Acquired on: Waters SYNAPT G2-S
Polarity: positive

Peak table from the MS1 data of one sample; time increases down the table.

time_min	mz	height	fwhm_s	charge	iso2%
10.95	311.201	2.6e2	18	-	-
10.95	327.199	2.4e2	15	-	-
10.95	525.207	2.1e2	15	-	-
10.95	142.982	2.0e2	43	-	-
10.97	397.243	4.0e2	8	-	-
10.97	177.122	3.7e2	37	-	-
10.97	453.218	3.6e2	8	-	-
10.97	195.097	3.5e2	18	-	-
10.97	149.076	3.0e2	19	-	-
10.97	327.217	2.7e2	15	-	-
10.97	309.150	2.6e2	26	-	-
10.97	368.276	2.3e2	10	-	-
10.97	179.138	1.8e2	20	-	-
11.00	140.985	4.4e2	34	-	-
11.00	309.204	2.5e2	37	-	-
11.00	150.095	2.2e2	28	-	-
11.00	158.149	1.9e2	25	-	-
11.00	241.064	1.6e2	22	-	-
11.03	245.150	3.5e2	29	-	-
11.03	88.995	3.0e2	34	-	-
11.03	295.227	2.5e2	7	-	-
11.03	177.159	2.4e2	17	-	-
11.03	179.059	1.9e2	7	-	-
11.07	175.143	2.8e2	41	-	-
11.07	265.176	2.7e2	29	-	-
11.07	327.254	1.7e2	17	-	-
11.09	209.150	4.4e2	27	-	-
11.09	236.169	2.8e2	11	-	-
11.09	329.214	2.5e2	15	-	-
11.09	297.217	2.4e2	35	-	-
11.09	325.200	2.2e2	17	-	-
11.09	321.242	2.1e2	34	-	-
11.15	436.352	4.7e2	24	-	-
11.15	215.885	4.6e2	80	-	-
11.15	271.168	3.9e2	13	-	-
11.15	283.077	2.8e2	24	-	-
11.18	119.079	4.6e2	17	-	-
11.18	395.173	3.4e2	19	-	-
11.18	367.268	2.8e2	15	-	-
11.18	173.091	1.9e2	18	-	-
11.18	769.336	1.8e2	15	-	-
11.18	109.963	1.7e2	22	-	-
11.21	200.199	3.8e2	13	-	-
11.21	177.124	3.4e2	17	-	-
11.21	297.167	2.6e2	18	-	-
11.21	729.341	2.3e2	19	-	-
11.21	151.105	1.9e2	15	-	-
11.21	99.956	1.9e2	17	-	-
11.21	299.164	1.7e2	27	-	-
11.25	174.145	3.3e2	21	-	-
11.25	327.264	2.4e2	13	-	-
11.28	400.345	4.9e2	13	-	-
11.28	295.225	4.0e2	30	-	-
11.28	291.194	3.3e2	23	-	-
11.28	265.252	3.0e2	26	-	-
11.28	159.112	2.8e2	22	-	-
11.28	289.142	2.6e2	13	-	-
11.28	115.973	2.4e2	22	-	-
11.28	752.622	2.2e2	15	-	-
11.31	213.885	5.1e2	112	-	-
11.31	365.209	4.8e2	10	-	-
11.31	95.078	4.5e2	20	-	-
11.31	165.157	3.4e2	24	-	-
11.31	251.197	3.3e2	7	-	-
11.31	201.123	2.2e2	16	-	-
11.31	151.142	1.6e2	9	-	-
11.36	181.118	2.5e2	17	-	-
11.36	311.201	2.1e2	11	-	-
11.36	475.307	1.9e2	23	-	-
11.39	523.206	2.8e2	27	-	-
11.39	586.430	2.7e2	15	-	-
11.39	271.170	2.7e2	13	-	-
11.39	149.126	2.6e2	20	-	-
11.39	128.055	2.4e2	26	-	-
11.39	111.961	2.4e2	26	-	-
11.42	428.380	4.1e2	13	-	-
11.42	261.107	4.0e2	14	-	-
11.42	223.165	3.9e2	48	-	-
11.42	163.034	3.5e2	17	-	-
11.42	199.127	2.8e2	18	-	-
11.42	246.860	2.7e2	32	-	-
11.42	104.948	1.9e2	21	-	-
11.44	207.169	3.1e2	11	-	-
11.44	101.951	2.6e2	32	-	-
11.44	213.105	2.2e2	10	-	-
11.44	237.219	2.1e2	23	-	-
11.44	189.158	2.0e2	11	-	-
11.44	152.997	1.7e2	11	-	-
11.44	250.860	1.6e2	13	-	-
11.47	140.989	4.6e2	37	-	-
11.47	312.328	4.0e2	54	-	-
11.47	113.053	3.2e2	10	-	-
11.47	135.074	3.2e2	27	-	-
11.47	327.199	2.8e2	18	-	-
11.47	151.105	2.5e2	10	-	-
11.47	121.095	2.1e2	16	-	-
11.47	148.081	1.9e2	26	-	-
11.47	283.117	1.9e2	18	-	-
11.50	117.952	4.4e2	31	-	-
11.50	181.153	4.0e2	30	-	-
11.50	251.090	3.9e2	18	-	-
11.50	259.165	3.7e2	33	-	-
11.50	146.976	2.2e2	19	-	-
11.50	383.261	1.8e2	20	-	-
11.52	165.108	4.0e2	26	-	-
11.52	235.202	3.4e2	14	-	-
11.52	199.144	3.4e2	20	-	-
11.52	297.218	3.3e2	18	-	-
11.52	460.200	3.2e2	12	-	-
11.52	167.014	3.2e2	32	-	-
11.52	319.226	2.8e2	17	-	-
11.52	285.241	2.4e2	21	-	-
11.52	233.071	2.1e2	18	-	-
11.52	97.068	2.0e2	7	-	-
11.52	330.081	1.9e2	16	-	-
11.57	251.161	4.2e2	13	-	-
11.57	175.011	4.0e2	5	-	-
11.57	307.227	3.5e2	19	-	-
11.57	314.341	3.4e2	10	-	-
11.57	109.069	3.3e2	6	-	-
11.57	101.957	3.2e2	22	-	-
11.57	323.186	2.8e2	13	-	-
11.57	329.249	2.2e2	22	-	-
11.57	581.273	1.4e2	10	-	-
11.59	309.183	3.8e2	21	-	-
11.59	542.454	2.2e2	14	-	-
11.59	171.095	1.7e2	12	-	-
11.59	385.170	1.5e2	8	-	-
11.61	662.297	5.0e2	5	-	-
11.61	281.100	4.8e2	12	-	-
11.61	440.364	4.2e2	8	-	-
11.61	195.025	3.8e2	28	-	-
11.61	507.231	3.2e2	19	-	-
11.61	211.141	2.2e2	15	-	-
11.61	415.137	2.0e2	19	-	-
11.63	359.174	4.2e2	32	-	-
11.63	195.170	3.7e2	19	-	-
11.63	191.175	3.5e2	42	-	-
11.63	279.231	3.4e2	46	-	-
11.63	441.306	3.2e2	37	-	-
11.63	356.300	2.6e2	35	-	-
11.66	233.075	5.0e2	19	-	-
11.66	179.081	4.8e2	12	-	-
11.66	209.091	4.7e2	17	-	-
11.66	218.150	4.3e2	32	-	-
11.66	398.169	3.5e2	57	-	-
11.66	158.090	2.8e2	44	-	-
11.66	81.062	2.2e2	49	-	-
11.66	251.197	1.8e2	25	-	-
11.66	307.188	1.6e2	7	-	-
11.69	159.111	5.0e2	11	-	-
11.69	823.337	4.0e2	7	-	-
11.69	179.029	3.6e2	21	-	-
11.69	215.138	3.2e2	14	-	-
11.69	219.134	3.0e2	11	-	-
11.69	123.110	2.5e2	36	-	-
11.69	841.326	2.4e2	25	-	-
11.69	125.100	2.0e2	12	-	-
11.72	373.189	4.7e2	19	-	-
11.72	175.107	4.3e2	12	-	-
11.72	117.063	4.3e2	11	-	-
11.72	179.101	3.4e2	11	-	-
11.72	114.096	3.3e2	19	-	-
11.72	167.981	3.1e2	33	-	-
11.72	142.984	2.7e2	14	-	-
11.72	114.085	2.7e2	12	-	-
11.72	145.095	2.6e2	33	-	-
11.72	207.170	2.4e2	44	-	-
11.78	621.344	4.7e2	15	-	-
11.78	265.178	4.5e2	15	-	-
11.78	597.248	2.3e2	31	-	-
11.78	166.091	2.3e2	9	-	-
11.81	263.199	3.6e2	35	-	-
11.81	282.278	3.3e2	19	-	-
11.81	253.104	2.9e2	21	-	-
11.81	174.084	2.4e2	9	-	-
11.83	358.171	3.8e2	21	-	-
11.83	101.958	3.2e2	35	-	-
11.83	457.775	3.0e2	12	-	-
11.86	245.876	4.8e2	14	-	-
11.86	526.461	4.8e2	12	-	-
11.86	350.258	3.6e2	12	-	-
11.86	140.984	3.0e2	41	-	-
11.86	265.250	3.0e2	14	-	-
11.86	172.127	2.6e2	38	-	-
11.86	70.058	1.7e2	16	-	-
11.90	309.204	4.9e2	7	-	-
11.90	145.948	2.8e2	18	-	-
11.90	111.073	2.3e2	12	-	-
11.90	283.171	2.0e2	30	-	-
11.90	221.187	2.0e2	12	-	-
11.90	157.095	1.9e2	34	-	-
11.93	277.178	4.9e2	11	-	-
11.93	245.225	4.4e2	13	-	-
11.93	301.075	4.2e2	52	-	-
11.93	435.206	4.0e2	43	-	-
11.93	263.237	2.8e2	40	-	-
11.99	174.144	4.9e2	43	-	-
11.99	91.022	2.9e2	28	-	-
11.99	570.492	2.5e2	11	-	-
